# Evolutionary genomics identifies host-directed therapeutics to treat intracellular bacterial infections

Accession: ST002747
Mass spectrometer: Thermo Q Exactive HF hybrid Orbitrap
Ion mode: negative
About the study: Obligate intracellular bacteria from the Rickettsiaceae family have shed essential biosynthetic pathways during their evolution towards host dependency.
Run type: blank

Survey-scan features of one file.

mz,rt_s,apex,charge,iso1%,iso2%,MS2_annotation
228.9789,1,7.3e5,-,-,-,
232.9752,2,8.5e5,-,-,-,
257.8191,23,1.7e6,-,-,-,
255.8221,23,1.7e6,-,-,-,
259.8161,23,6.6e5,-,-,-,
492.1093,23,6.2e5,-,-,-,
494.1062,23,5.8e5,-,-,-,
224.8265,23,5.4e5,-,-,-,
243.8991,23,4.2e5,-,-,-,
243.9679,23,3.6e5,-,-,-,
222.8295,24,5.4e5,-,-,-,
227.0921,24,1.0e6,-,-,-,
259.1187,24,4.1e5,-,-,-,
298.9429,25,1.2e8,1,4,4,
280.9523,25,1.9e6,-,-,-,
257.1393,25,4.6e5,-,-,-,
294.9515,25,3.9e5,-,-,-,
229.1442,25,3.5e5,-,-,-,
227.2012,25,3.3e5,-,-,-,
325.1842,25,2.2e6,1,19,7,
265.1479,25,2.1e6,1,12,-,
311.1686,25,2.0e6,1,18,9,
236.0959,25,1.7e6,-,-,-,
339.1998,25,1.5e6,1,24,15,
293.1759,25,1.4e6,1,19,-,C17H25O4-
255.1601,25,1.4e6,1,12,-,
497.1675,25,9.3e5,1,28,-,
239.1285,25,8.5e5,-,-,-,
297.1529,25,6.9e5,-,-,-,
248.0799,25,6.7e5,-,-,-,
252.0733,25,6.4e5,-,-,-,
447.1343,25,5.7e5,-,-,-,
327.1449,25,5.0e5,-,-,-,
421.9422,25,4.8e5,-,-,-,
404.1042,25,4.7e5,-,-,-,
236.0781,25,3.5e5,-,-,-,
283.1550,25,3.4e5,-,-,-,
227.1285,25,3.4e5,-,-,-,
337.2056,25,3.3e5,-,-,-,
353.1999,25,3.3e5,-,-,-,
342.9438,25,3.2e5,-,-,-,
391.2887,25,6.2e6,1,23,4,
255.2329,25,4.9e6,1,15,-,C16H31O2-
435.9576,25,4.8e6,1,8,7,
377.2728,25,3.3e6,1,28,-,
309.1740,25,6.7e5,-,-,-,
273.1346,25,4.6e5,-,-,-,
341.1088,25,4.5e5,-,-,-,
301.7947,25,3.5e5,-,-,-,
465.2339,26,3.8e5,-,-,-,
407.1919,26,3.7e5,-,-,-,
373.0105,26,6.3e5,-,-,-,
523.0009,26,5.5e5,-,-,-,
358.9950,26,4.5e5,-,-,-,
440.9981,26,3.8e5,-,-,-,
242.1760,27,1.4e6,1,14,-,C13H24NO3-
333.1556,28,4.0e5,1,24,-,
241.1444,28,4.0e5,-,-,-,
317.1606,28,3.5e5,-,-,-,
273.9674,28,3.3e5,-,-,-,
435.9577,28,2.8e6,-,-,-,
331.1400,28,5.1e5,-,-,-,
239.0922,28,3.9e5,-,-,-,
221.1179,30,1.0e6,-,-,-,
309.1708,31,2.2e6,1,21,2,
447.1344,31,3.2e5,-,-,-,
293.1760,32,4.8e6,1,19,2,
236.1051,32,8.7e5,1,12,-,
221.1543,32,6.1e5,1,20,-,
311.1865,33,4.9e5,1,23,-,
229.1806,33,3.9e5,1,15,-,
239.1287,34,2.1e6,1,15,-,
341.9851,36,1.3e6,1,9,-,
320.1900,36,4.1e5,1,19,-,
375.2420,37,5.0e5,1,21,38,
402.2610,37,3.2e6,1,23,5,
243.1963,37,3.6e5,1,19,-,
339.2652,37,1.8e7,1,23,3,C19H35N2O3-
275.1655,40,4.0e5,-,-,-,
277.1809,41,2.9e6,1,20,2,
265.1480,42,6.2e6,1,13,4,
402.0064,42,7.4e5,-,-,-,
297.1529,42,2.1e6,1,17,-,C16H25O3S-
416.0222,42,1.1e6,1,10,-,
311.9748,45,4.6e5,-,-,-,
279.1636,49,5.7e5,1,16,-,
311.1688,50,4.8e6,1,20,5,C17H27O3S-
309.1743,50,1.3e6,1,17,-,
269.2124,51,3.5e5,1,24,-,
353.2005,56,7.3e5,1,18,5,
325.1844,60,3.7e6,1,20,5,
293.1789,60,1.5e6,-,-,-,
397.2266,61,4.3e5,1,21,-,
323.1899,61,3.3e5,1,17,-,
339.1999,74,2.0e6,1,22,5,
337.2057,76,4.0e5,-,-,-,
297.2435,77,3.6e5,-,-,-,
528.2736,85,5.9e5,1,30,7,
473.2828,91,5.7e5,1,33,-,
587.4068,98,3.6e5,1,30,8,
485.3382,101,4.3e5,1,23,-,
489.2779,104,1.3e6,1,32,7,
573.3907,107,7.7e6,1,30,7,
586.4001,107,7.1e5,-,-,-,
669.4100,107,6.9e5,1,31,-,
590.3810,107,3.6e5,1,30,-,
587.4065,107,9.5e6,1,30,7,
570.3910,107,1.1e6,1,28,48,
513.3691,107,8.9e5,1,28,-,
655.3942,107,6.0e5,1,37,-,
567.3415,109,4.9e5,1,30,-,
485.3380,109,5.9e6,1,25,4,
484.3316,109,4.2e5,-,-,-,
227.2013,111,7.2e5,1,19,-,
241.2171,139,4.7e5,1,17,-,
695.3131,170,6.5e5,1,40,-,
681.2974,170,4.6e5,1,38,-,
698.2878,170,3.2e5,1,55,-,
255.2329,171,2.1e7,1,18,1,
337.2362,171,5.8e5,1,19,-,
587.5085,171,3.4e5,1,34,-,
339.2328,173,3.2e5,1,26,-,
422.3507,182,5.8e5,1,23,-,
534.3029,183,5.3e5,1,29,-,
465.3042,187,9.7e5,-,-,-,
652.2366,187,3.4e5,1,29,-,
584.2992,188,4.8e5,1,40,-,
462.2895,189,8.2e5,1,25,-,
956.1204,190,4.2e5,1,28,-,
690.1827,191,8.4e5,1,35,12,
242.1757,192,4.3e5,-,-,-,
634.2966,192,3.4e5,1,40,-,
269.2484,193,9.4e5,1,22,-,
392.2916,193,2.2e6,-,-,-,
378.2759,194,9.3e5,1,17,-,
395.2654,195,3.3e5,-,-,-,
394.2628,196,1.4e6,-,-,-,
970.1369,197,3.8e5,-,-,-,
666.2517,197,3.6e5,-,-,-,
369.3009,201,4.8e5,1,25,-,
984.1526,203,4.4e5,1,35,-,
590.2399,204,4.6e5,1,24,-,
423.3844,205,5.3e5,1,38,-,
680.2683,208,5.3e5,1,36,-,
417.3224,209,8.1e5,1,25,-,
717.2481,209,3.9e5,-,-,-,
403.3065,209,3.5e5,-,-,-,
718.2146,209,2.7e6,1,25,16,
367.2438,209,1.2e6,1,35,35,
433.3352,209,5.1e5,-,-,-,
358.1511,209,4.8e5,-,-,-,
397.3322,209,4.2e5,-,-,-,
365.2670,210,2.5e6,1,29,-,
615.5394,210,1.4e6,1,40,13,
490.3210,210,1.3e6,1,23,-,
567.5362,210,7.8e5,-,-,-,
351.2515,210,6.4e5,-,-,-,C19H36NaO4-
529.2739,210,4.5e5,-,-,-,
687.5789,210,3.9e5,1,54,-,
589.5181,210,3.9e5,-,-,-,
294.1790,210,3.7e5,-,-,-,
493.3680,210,3.2e5,-,-,-,
283.2641,210,7.3e7,1,19,2,
447.2704,210,1.2e6,1,23,-,
433.2547,210,6.9e5,-,-,-,
301.7898,210,6.5e5,-,-,-,
671.5216,210,5.5e5,-,-,-,
379.2522,210,5.5e5,-,-,-,
468.3149,210,4.4e5,-,-,-,
450.3147,210,3.9e5,-,-,-,
419.3196,210,3.9e5,-,-,-,
729.6266,210,3.7e5,-,-,-,
515.2581,210,3.6e5,-,-,-,
633.3435,210,3.6e5,1,44,-,
464.3306,211,7.6e5,-,-,-,
998.1681,211,5.4e5,-,-,-,
331.2671,211,4.3e5,1,24,-,
383.3167,212,3.2e5,-,-,-,
1012.1834,219,3.6e5,1,41,-,
694.2843,219,4.6e5,1,28,-,
552.1842,222,1.3e6,1,20,-,
729.2853,228,4.9e5,1,29,-,
618.2712,229,5.2e5,1,31,-,
746.2464,230,1.9e6,1,31,12,
745.2803,231,3.3e5,1,26,-,
708.2997,231,5.1e5,1,33,-,
397.3322,233,5.7e5,1,25,-,
518.3524,234,6.7e5,1,33,-,
562.2250,235,5.5e5,1,24,-,
459.3271,235,3.9e5,1,37,-,
726.2658,237,7.1e5,-,-,-,
465.4312,237,3.2e5,1,42,-,
726.2659,243,5.3e5,-,-,-,
722.3154,245,3.6e5,1,36,-,
311.2956,247,3.0e6,1,25,3,
337.3113,250,3.2e5,1,25,-,
717.2487,252,5.0e5,1,28,-,
580.2155,252,3.8e6,1,26,5,
701.2536,253,3.2e5,1,35,-,
757.3164,255,4.8e5,1,41,-,
774.2775,256,1.7e6,1,34,14,
773.3111,257,3.3e5,1,36,16,
827.6166,258,3.3e5,1,51,-,
673.4819,258,3.3e5,-,-,-,PA 34:1; C37H71O8P [M-H]-
646.3029,259,5.1e5,-,-,-,
736.3314,260,4.3e5,1,35,-,
546.3839,263,4.9e5,1,38,-,
754.2968,267,3.1e6,1,34,7,
590.2560,267,4.8e5,1,30,-,
584.2998,267,3.5e5,1,33,-,
828.5640,270,2.5e6,1,41,12,
425.3638,270,3.8e5,1,33,-,
754.5461,272,4.7e5,1,26,-,
753.5426,273,1.0e6,-,-,-,
754.2969,274,2.9e6,1,37,6,
534.3028,274,5.9e5,1,31,-,
509.3522,277,7.4e5,-,-,-,
463.3282,277,2.2e6,-,-,-,
367.2439,277,8.3e5,1,22,41,
586.3278,277,4.3e5,-,-,-,
657.2274,277,3.8e5,1,47,-,
265.1479,278,9.8e5,-,-,-,
297.1528,278,3.9e5,-,-,-,
1082.2610,278,3.5e5,1,43,-,
798.5064,278,3.4e5,1,51,-,
309.1735,278,3.3e5,-,-,-,
740.5476,278,2.7e7,1,43,11,
739.5412,278,1.8e6,-,-,-,
675.3905,278,8.0e5,1,58,24,
466.3024,278,6.9e5,1,37,-,
808.5357,278,5.6e5,1,45,-,
904.5545,278,5.6e5,1,51,-,
825.5247,278,4.9e5,1,48,-,
654.2529,278,4.0e5,-,-,-,
1482.1006,278,3.8e5,1,87,43,
890.5394,278,3.7e5,1,57,-,
822.5510,278,1.6e6,1,49,14,
449.3125,278,1.2e6,1,33,-,
417.3376,279,8.9e5,1,34,-,
301.7928,280,4.4e5,-,-,-,
754.2970,284,1.4e6,1,33,9,
484.3058,284,4.0e5,-,-,-,
854.2910,284,3.9e5,1,40,-,
802.3088,285,1.4e6,1,36,18,
745.2799,285,8.0e5,1,30,14,
729.2849,287,5.1e5,1,43,12,
726.3104,287,3.5e5,1,39,-,
608.2470,287,1.2e7,1,26,5,
783.3324,287,7.4e5,1,30,-,
671.2429,287,5.0e5,1,33,-,
785.3480,287,4.8e5,1,41,12,
339.3267,290,3.3e6,1,27,3,
801.3425,290,3.7e5,1,34,-,
666.5109,293,6.6e5,1,44,-,
674.3341,294,5.3e5,1,33,-,
574.4153,295,3.5e5,1,31,-,
773.3115,295,4.2e5,1,33,-,
761.5826,303,4.5e5,1,48,16,
747.5672,303,3.1e5,1,45,-,
618.2876,305,9.0e5,1,26,-,
772.6099,307,3.6e5,1,52,38,
505.3754,308,6.2e6,1,39,9,
491.3595,308,4.0e6,1,34,-,
449.3124,308,8.4e5,1,29,-,
799.6291,308,7.2e5,1,39,-,
358.1511,308,5.4e5,-,-,-,
757.3164,308,5.2e5,1,35,-,
453.3951,308,3.3e5,-,-,-,
236.1051,308,3.2e5,-,-,-,
293.1758,308,2.3e6,1,21,-,C17H25O4-
463.3283,308,1.4e6,1,34,9,
864.6426,308,8.7e5,1,49,12,
878.6585,308,8.1e5,1,53,-,
344.1352,308,4.0e5,-,-,-,
692.3247,308,3.8e5,1,35,-,
298.1299,308,3.5e5,-,-,-,
946.6458,309,3.3e5,1,69,-,
493.3587,309,3.3e5,1,28,-,
796.6548,309,5.2e6,1,45,-,
782.6390,309,3.3e6,1,46,13,
301.7898,309,4.5e5,-,-,-,
779.6393,309,3.4e5,1,50,53,
773.3112,310,5.3e5,1,36,-,
301.7956,310,3.2e5,-,-,-,
353.3425,312,3.9e5,1,31,-,
508.3496,316,2.2e6,-,-,-,
265.1479,316,1.2e6,1,13,-,
887.5671,316,9.7e5,1,57,18,
481.3309,316,6.3e5,1,36,-,
339.1997,316,6.2e5,1,21,-,
658.2397,316,5.3e5,1,31,45,
232.9243,316,3.3e5,-,-,-,
685.2584,317,3.2e6,1,25,8,
325.1842,317,1.1e6,1,22,-,
367.2440,317,9.3e5,1,21,36,
668.2683,317,5.1e5,1,31,-,
297.1528,317,3.7e5,1,23,-,
311.1687,317,1.2e6,1,17,7,C17H27O3S-
682.2839,317,1.1e6,1,34,8,
816.5773,317,3.8e5,1,53,-,PC 34:2; C42H80NO8P [M+CH3COO]-
802.5617,317,3.3e5,-,-,-,
719.5149,317,3.9e5,1,42,-,
790.5616,318,7.2e5,-,-,-,PC 32:1; C40H78NO8P [M+CH3COO]-
776.5460,318,4.7e5,-,-,-,
830.3402,318,1.7e6,1,38,17,
791.5651,319,3.3e5,-,-,-,
695.2989,321,5.8e5,1,31,-,
811.3635,321,6.5e5,1,47,-,
813.3791,322,5.5e5,-,-,-,
773.3106,323,1.1e6,1,38,11,
757.3158,325,5.9e5,-,-,-,
788.5457,326,4.1e5,1,47,-,
829.3738,326,3.4e5,-,-,-,
754.3411,326,3.2e5,1,39,-,
636.2781,327,2.0e7,1,31,7,
699.2739,327,7.3e5,1,36,-,
570.4856,329,3.6e5,1,44,-,
961.6118,329,4.6e5,1,55,-,
896.5980,329,4.1e5,-,-,-,
894.6279,330,7.2e5,-,-,-,
815.5987,330,5.2e5,1,26,-,
464.3303,330,4.9e5,-,-,-,
344.1353,330,4.0e5,-,-,-,
221.1541,330,3.9e5,-,-,-,
787.5765,331,6.0e5,-,-,-,
358.1511,331,4.8e5,1,23,-,
792.3937,331,4.2e5,-,-,-,
811.6210,331,2.6e7,1,48,13,
797.6054,331,1.7e7,1,48,13,
491.3593,331,3.7e6,1,44,-,
293.1758,331,2.7e6,1,21,-,
794.6057,331,2.7e6,1,45,45,
810.6148,331,1.8e6,-,-,-,
879.6084,331,1.6e6,1,55,15,
893.6245,331,1.5e6,-,-,-,
814.5947,331,1.1e6,-,-,-,
449.3123,331,8.9e5,1,32,-,
1564.2238,331,8.9e5,1,94,47,
1550.2090,331,6.2e5,1,77,40,
865.5925,331,3.5e5,1,63,-,
505.3752,332,6.3e6,1,37,11,
737.5831,332,7.3e5,1,33,-,
236.1050,332,5.5e5,-,-,-,
298.1298,332,4.3e5,-,-,-,
728.2893,332,3.5e5,-,-,-,
287.9943,332,3.3e5,-,-,-,
419.3197,332,3.2e5,-,-,-,
559.3473,332,5.4e5,1,49,-,
742.3046,332,3.2e5,-,-,-,
786.3033,333,5.1e5,-,-,-,
493.3594,333,3.7e5,-,-,-,
800.3189,333,3.7e5,-,-,-,
702.3651,333,8.8e5,1,35,-,
745.2791,333,3.6e5,-,-,-,
803.2937,333,3.6e5,-,-,-,
801.3429,334,6.8e5,1,33,-,
853.2735,334,4.4e5,1,31,-,
785.3478,334,4.0e5,-,-,-,
367.3579,336,6.6e6,1,26,4,
633.4916,337,2.8e6,1,40,10,
635.4698,337,1.5e6,-,-,-,
609.4470,337,6.5e5,1,42,26,
662.4819,337,4.0e5,1,30,-,
636.4663,337,5.9e6,1,39,9,
619.4760,337,1.6e6,1,36,12,
529.4626,337,1.5e6,1,44,10,
687.4635,337,1.3e6,1,40,-,
657.5035,337,8.5e5,1,32,-,
632.4949,337,5.8e5,-,-,-,
552.3907,337,5.4e5,1,33,-,
618.4793,337,4.1e5,-,-,-,
489.3950,338,8.7e5,1,29,-,
710.5562,340,1.6e6,-,-,-,
791.5561,340,4.7e5,-,-,-,
709.5529,341,3.9e6,-,-,-,
711.5591,341,4.6e5,1,17,-,
722.5142,343,4.5e5,-,-,-,
646.3189,344,8.2e5,1,36,6,
709.3139,344,3.6e5,1,33,-,
1175.7764,347,1.9e6,1,97,38,
723.3301,347,1.2e6,1,48,-,
1238.7713,347,5.9e5,1,90,-,
785.3479,347,5.5e5,-,-,-,
536.3960,348,4.0e6,1,40,9,
947.8095,348,7.4e5,1,70,-,
720.3559,348,4.6e5,1,50,-,
587.3933,348,3.6e5,-,-,-,
473.3999,348,9.5e7,1,34,6,C31H53O3-
519.4055,348,1.6e7,1,36,8,C32H55O5-
516.4058,348,6.8e6,1,37,10,
509.3765,348,4.6e6,1,35,34,
533.4215,348,3.2e6,1,34,-,
801.3434,349,8.5e5,1,33,-,
301.7932,349,7.0e5,-,-,-,
804.5773,350,1.2e6,-,-,-,
818.5930,351,1.8e6,1,52,17,
858.3713,351,9.7e5,1,34,-,
805.5809,351,5.3e5,-,-,-,
841.4107,353,4.2e5,-,-,-,
783.3318,353,3.6e5,-,-,-,
